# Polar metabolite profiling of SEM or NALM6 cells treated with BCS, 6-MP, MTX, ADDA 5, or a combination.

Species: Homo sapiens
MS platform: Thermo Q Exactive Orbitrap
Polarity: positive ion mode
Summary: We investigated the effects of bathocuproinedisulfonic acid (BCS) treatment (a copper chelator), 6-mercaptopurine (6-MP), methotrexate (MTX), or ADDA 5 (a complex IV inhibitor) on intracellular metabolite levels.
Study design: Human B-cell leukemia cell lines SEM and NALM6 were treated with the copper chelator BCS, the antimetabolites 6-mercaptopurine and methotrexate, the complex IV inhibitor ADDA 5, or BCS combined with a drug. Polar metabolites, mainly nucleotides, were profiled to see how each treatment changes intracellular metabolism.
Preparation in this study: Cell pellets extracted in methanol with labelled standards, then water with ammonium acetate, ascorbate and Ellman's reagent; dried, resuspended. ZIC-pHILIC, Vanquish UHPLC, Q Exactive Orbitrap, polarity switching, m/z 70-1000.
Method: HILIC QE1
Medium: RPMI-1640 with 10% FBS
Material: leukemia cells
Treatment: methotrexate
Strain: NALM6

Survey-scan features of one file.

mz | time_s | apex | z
405.113 | 494 | 2.2e5 | -
334.075 | 494 | 2.1e5 | -
421.107 | 494 | 2.1e5 | -
335.081 | 494 | 2.0e5 | -
280.102 | 494 | 2.0e5 | -
323.108 | 494 | 1.9e5 | -
352.058 | 494 | 1.8e5 | -
199.071 | 494 | 1.7e5 | -
209.055 | 494 | 1.6e5 | -
281.061 | 494 | 1.5e5 | -
406.097 | 494 | 1.5e5 | -
243.060 | 494 | 1.4e5 | -
347.107 | 494 | 1.4e5 | -
322.112 | 494 | 1.4e5 | -
272.076 | 494 | 1.3e5 | -
182.044 | 494 | 1.2e5 | -
223.071 | 494 | 1.2e5 | -
304.113 | 494 | 1.2e5 | -
289.054 | 494 | 1.2e5 | -
144.029 | 494 | 1.2e5 | -
348.102 | 494 | 1.2e5 | -
320.060 | 494 | 1.2e5 | -
151.050 | 494 | 1.0e5 | -
215.066 | 495 | 7.9e5 | -
394.078 | 495 | 7.2e5 | -
220.081 | 495 | 7.2e5 | -
291.082 | 495 | 6.0e5 | -
248.076 | 495 | 5.8e5 | -
266.086 | 495 | 5.5e5 | -
483.108 | 495 | 5.1e5 | -
339.103 | 495 | 5.1e5 | -
303.081 | 495 | 5.0e5 | -
227.066 | 495 | 5.0e5 | -
324.092 | 495 | 4.9e5 | -
296.097 | 495 | 4.8e5 | -
386.092 | 495 | 4.7e5 | -
257.076 | 495 | 4.5e5 | -
259.092 | 495 | 4.3e5 | -
197.055 | 495 | 4.0e5 | -
179.045 | 495 | 3.9e5 | -
384.076 | 495 | 3.8e5 | -
537.040 | 495 | 3.8e5 | -
389.011 | 495 | 3.5e5 | -
304.065 | 495 | 3.4e5 | -
391.047 | 495 | 3.2e5 | -
221.076 | 495 | 3.2e5 | -
361.085 | 495 | 3.0e5 | -
238.091 | 495 | 2.9e5 | -
164.055 | 495 | 2.8e5 | -
314.983 | 495 | 2.7e5 | -
340.087 | 495 | 2.5e5 | -
333.044 | 495 | 2.5e5 | -
273.071 | 495 | 2.4e5 | -
235.092 | 495 | 2.3e5 | -
332.097 | 495 | 2.2e5 | -
74.023 | 495 | 2.2e5 | -
255.058 | 495 | 2.2e5 | -
350.107 | 495 | 2.2e5 | -
345.042 | 495 | 2.2e5 | -
375.051 | 495 | 2.1e5 | -
264.084 | 495 | 2.0e5 | -
349.087 | 495 | 2.0e5 | -
435.019 | 495 | 1.9e5 | -
334.124 | 495 | 1.9e5 | -
389.031 | 495 | 1.9e5 | -
399.033 | 495 | 1.7e5 | -
347.058 | 495 | 1.5e5 | -
159.028 | 495 | 1.5e5 | -
363.102 | 495 | 1.4e5 | -
125.093 | 495 | 1.2e5 | -
344.058 | 495 | 1.1e5 | -
178.071 | 497 | 4.3e5 | -
124.096 | 497 | 1.9e5 | -
181.990 | 497 | 1.9e5 | -
216.050 | 497 | 1.4e5 | -
493.109 | 498 | 3.0e5 | -
285.069 | 498 | 1.8e5 | -
82.052 | 502 | 1.5e5 | -
99.068 | 502 | 1.1e5 | -
302.097 | 503 | 3.3e5 | -
508.109 | 503 | 2.4e5 | -
87.044 | 503 | 1.7e5 | -
377.118 | 503 | 1.6e5 | -
131.034 | 505 | 8.3e5 | -
184.059 | 505 | 8.0e5 | -
184.139 | 505 | 8.0e5 | -
136.064 | 505 | 7.1e5 | -
136.061 | 505 | 4.9e5 | -
85.028 | 505 | 4.3e5 | -
290.097 | 505 | 3.8e5 | -
172.060 | 505 | 3.7e5 | -
252.107 | 505 | 3.5e5 | -
219.097 | 505 | 3.4e5 | -
249.071 | 505 | 3.4e5 | -
393.102 | 505 | 3.4e5 | -
364.123 | 505 | 3.2e5 | -
602.025 | 505 | 2.9e5 | -
242.126 | 505 | 2.9e5 | -
213.098 | 505 | 2.7e5 | -
176.055 | 505 | 2.4e5 | -
231.061 | 505 | 2.4e5 | -
395.160 | 505 | 2.4e5 | -
351.032 | 505 | 2.1e5 | -
153.070 | 505 | 1.9e5 | -
203.113 | 505 | 1.7e5 | -
227.102 | 505 | 1.6e5 | -
136.112 | 505 | 1.6e5 | -
301.066 | 505 | 1.5e5 | -
82.065 | 505 | 1.2e5 | -
350.118 | 505 | 1.2e5 | -
389.120 | 506 | 7.4e5 | -
76.039 | 506 | 7.4e5 | -
222.028 | 506 | 6.6e5 | -
98.984 | 506 | 4.8e5 | -
148.070 | 506 | 4.7e5 | -
391.097 | 506 | 3.5e5 | -
498.107 | 506 | 3.0e5 | -
166.026 | 506 | 2.7e5 | -
181.060 | 506 | 2.3e5 | -
86.096 | 506 | 2.2e5 | -
232.092 | 506 | 2.0e5 | -
365.118 | 506 | 1.9e5 | -
130.060 | 506 | 1.6e5 | -
80.049 | 506 | 1.6e5 | -
320.108 | 506 | 1.5e5 | -
91.724 | 506 | 1.4e5 | -
147.055 | 506 | 1.3e5 | -
124.076 | 506 | 1.2e5 | -
184.005 | 508 | 6.3e5 | -
184.086 | 508 | 5.3e5 | -
193.060 | 508 | 2.3e5 | -
233.085 | 508 | 1.3e5 | -
290.240 | 508 | 1.3e5 | -
184.047 | 508 | 1.1e5 | -
148.109 | 510 | 3.1e5 | -
238.044 | 510 | 2.9e5 | -
427.105 | 510 | 2.8e5 | -
152.016 | 510 | 1.4e5 | -
186.095 | 510 | 1.3e5 | -
72.081 | 510 | 7.1e4 | -
118.061 | 511 | 8.0e5 | -
184.059 | 511 | 7.5e5 | -
110.057 | 511 | 5.6e5 | -
338.118 | 511 | 5.0e5 | -
198.051 | 511 | 4.6e5 | -
184.091 | 511 | 4.0e5 | -
399.128 | 511 | 3.5e5 | -
143.056 | 511 | 2.8e5 | -
150.076 | 511 | 2.5e5 | -
384.114 | 511 | 1.9e5 | -
340.027 | 511 | 1.8e5 | -
135.101 | 511 | 1.7e5 | -
370.146 | 511 | 1.4e5 | -
140.010 | 511 | 1.2e5 | -
179.027 | 511 | 1.1e5 | -
120.102 | 513 | 5.9e5 | -
155.092 | 513 | 5.3e5 | -
184.044 | 513 | 1.5e5 | -
124.093 | 516 | 5.9e5 | -
72.068 | 516 | 3.9e5 | -
126.066 | 516 | 1.4e5 | -
147.091 | 516 | 1.2e5 | -
197.103 | 516 | 9.4e4 | -
393.290 | 516 | 8.3e4 | -
159.076 | 518 | 1.3e5 | -
73.076 | 518 | 9.1e4 | -
220.081 | 519 | 8.0e5 | -
345.105 | 519 | 3.0e5 | -
710.115 | 519 | 2.8e5 | -
145.068 | 519 | 2.7e5 | -
237.107 | 519 | 2.2e5 | -
584.144 | 519 | 1.8e5 | -
203.061 | 519 | 1.4e5 | -
351.074 | 519 | 1.2e5 | -
145.060 | 519 | 1.0e5 | -
90.091 | 519 | 8.2e4 | -
179.092 | 523 | 4.1e5 | -
152.034 | 523 | 1.5e5 | -
202.108 | 523 | 1.4e5 | -
426.123 | 523 | 9.8e4 | -
83.060 | 524 | 9.3e5 | -
196.119 | 524 | 3.1e5 | -
340.079 | 524 | 1.5e5 | -
100.082 | 524 | 1.0e5 | -
113.034 | 524 | 9.6e4 | -
122.071 | 524 | 7.3e4 | -
106.050 | 526 | 6.0e5 | -
96.044 | 526 | 4.3e5 | -
262.091 | 526 | 3.5e5 | -
126.055 | 526 | 2.5e5 | -
184.140 | 526 | 2.2e5 | -
115.039 | 526 | 1.7e5 | -
145.049 | 526 | 1.6e5 | -
184.007 | 526 | 1.6e5 | -
124.039 | 526 | 1.5e5 | -
356.075 | 526 | 1.3e5 | -
227.066 | 526 | 1.2e5 | -
160.096 | 526 | 9.7e4 | -
125.093 | 526 | 9.5e4 | -
499.062 | 527 | 9.2e5 | 1
